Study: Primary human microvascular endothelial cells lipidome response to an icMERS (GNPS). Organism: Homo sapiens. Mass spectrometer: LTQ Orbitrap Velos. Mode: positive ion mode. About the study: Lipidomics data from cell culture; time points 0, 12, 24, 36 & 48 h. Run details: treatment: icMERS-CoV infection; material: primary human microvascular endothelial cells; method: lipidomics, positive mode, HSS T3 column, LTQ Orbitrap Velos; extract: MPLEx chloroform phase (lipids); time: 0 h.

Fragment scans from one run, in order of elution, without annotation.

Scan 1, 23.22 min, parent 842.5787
283.2596 31
825.0283 11
825.6505 100

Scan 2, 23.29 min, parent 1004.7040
309.2757 50
353.2652 7
441.3859 5
987.7390 100

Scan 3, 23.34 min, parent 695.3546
283.2477 5
311.3618 15
634.7166 4
635.6136 31
639.4534 12
650.4960 6
660.7548 4
662.3979 4
677.5720 15
678.5491 100
687.0151 76

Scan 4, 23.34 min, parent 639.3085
393.0851 5
394.0883 8
395.0903 7
526.1824 14
527.1844 32
582.2437 22
583.2467 100
639.3093 16

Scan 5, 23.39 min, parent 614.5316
460.4521 11
475.4197 30
501.5969 10
502.4652 100
503.4363 14
596.5374 25
597.4809 7

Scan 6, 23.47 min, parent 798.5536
283.2715 27
781.0548 13
781.6644 100

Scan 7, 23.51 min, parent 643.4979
378.2223 19
445.3853 12
475.3184 19
488.4197 4
489.5703 4
490.3764 43
501.3880 8
516.4301 6
531.3375 100
557.4691 86
587.4278 23
613.4693 36
625.5633 11
626.4988 22
634.8274 5

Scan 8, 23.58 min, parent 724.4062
270.8345 8
297.3538 9
299.9286 8
309.2563 42
310.3339 14
328.7971 6
357.8243 6
364.2781 23
441.3727 6
442.4666 7
539.6392 10
591.7028 7
599.7748 6
625.5659 5
629.2250 8
636.6185 6
637.4902 13
638.4437 24
647.5917 6
648.5150 11
650.4019 6
660.7815 8
661.4820 19
663.6519 6
664.7315 7
665.6868 6
666.6991 12
668.5159 7
671.6768 10
679.5397 12
689.7039 27
690.6592 6
706.4807 35
707.5340 100
715.5023 28
716.3748 7

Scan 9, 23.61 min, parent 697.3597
133.0854 11
309.2776 100
310.2811 69

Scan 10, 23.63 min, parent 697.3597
309.2370 23
310.2493 17
323.2966 5
610.3664 5
639.3683 4
679.4720 32
680.4949 100

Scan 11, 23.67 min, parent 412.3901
130.0910 5
141.1666 11
159.1480 10
211.2254 7
220.9804 5
227.1648 15
239.1269 22
263.2757 4
283.2791 22
300.3736 6
310.2357 5
324.2442 5
331.2971 10
352.3398 9
354.4310 8
355.2969 7
356.3838 28
357.3208 6
365.3583 4
367.3807 24
370.2375 15
376.3268 32
377.3448 16
394.3286 100
395.3181 78

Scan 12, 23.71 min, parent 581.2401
147.1168 6
239.0467 7
337.0233 34
393.0859 49
394.0891 5
469.1173 24
525.1796 100
526.1830 19
581.2418 99
